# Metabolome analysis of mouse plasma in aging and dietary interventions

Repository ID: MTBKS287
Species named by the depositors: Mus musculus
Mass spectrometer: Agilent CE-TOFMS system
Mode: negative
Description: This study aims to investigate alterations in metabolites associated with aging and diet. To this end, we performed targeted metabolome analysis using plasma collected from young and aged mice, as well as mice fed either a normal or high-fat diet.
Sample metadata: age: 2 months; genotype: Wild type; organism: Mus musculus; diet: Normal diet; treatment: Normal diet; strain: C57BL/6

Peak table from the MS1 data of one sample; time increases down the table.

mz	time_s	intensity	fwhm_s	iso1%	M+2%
120.236	221	5.7e3	7	-	-
118.679	221	1.7e3	5	-	-
123.993	221	2.1e3	25	-	-
92.190	223	4.8e3	5	-	-
92.229	223	4.2e3	4	-	-
92.291	223	3.8e3	8	-	-
61.090	223	3.2e3	5	-	-
61.796	223	1.4e3	4	-	-
58.941	223	4.5e3	5	-	-
62.032	223	2.3e3	3	-	-
61.746	223	1.5e3	3	-	-
60.129	225	9.0e3	6	-	-
119.988	225	6.2e3	7	-	-
121.720	225	1.5e3	4	-	-
62.085	225	1.5e3	4	-	-
61.199	227	2.3e3	5	-	-
60.328	227	5.0e3	7	-	-
60.963	227	2.5e3	17	-	-
118.185	227	2.0e3	5	-	-
61.911	227	1.4e3	9	-	-
118.501	228	1.8e3	6	-	-
94.996	228	1.5e3	7	-	-
60.546	229	3.7e3	7	-	-
120.664	229	3.1e3	7	-	-
61.272	229	2.1e3	5	-	-
61.408	230	1.8e3	6	-	-
61.491	230	1.8e3	6	-	-
118.964	230	1.8e3	3	-	-
118.236	231	1.9e3	5	-	-
120.600	231	3.5e3	5	-	-
59.914	233	7.9e3	6	-	-
60.184	233	6.8e3	14	-	-
60.166	233	6.7e3	3	-	-
58.726	233	4.2e3	5	-	-
120.172	233	7.2e3	21	-	-
92.269	233	3.5e3	9	-	-
60.663	233	3.2e3	5	-	-
118.356	233	2.2e3	9	-	-
121.566	233	1.7e3	4	-	-
121.136	234	2.7e3	7	-	-
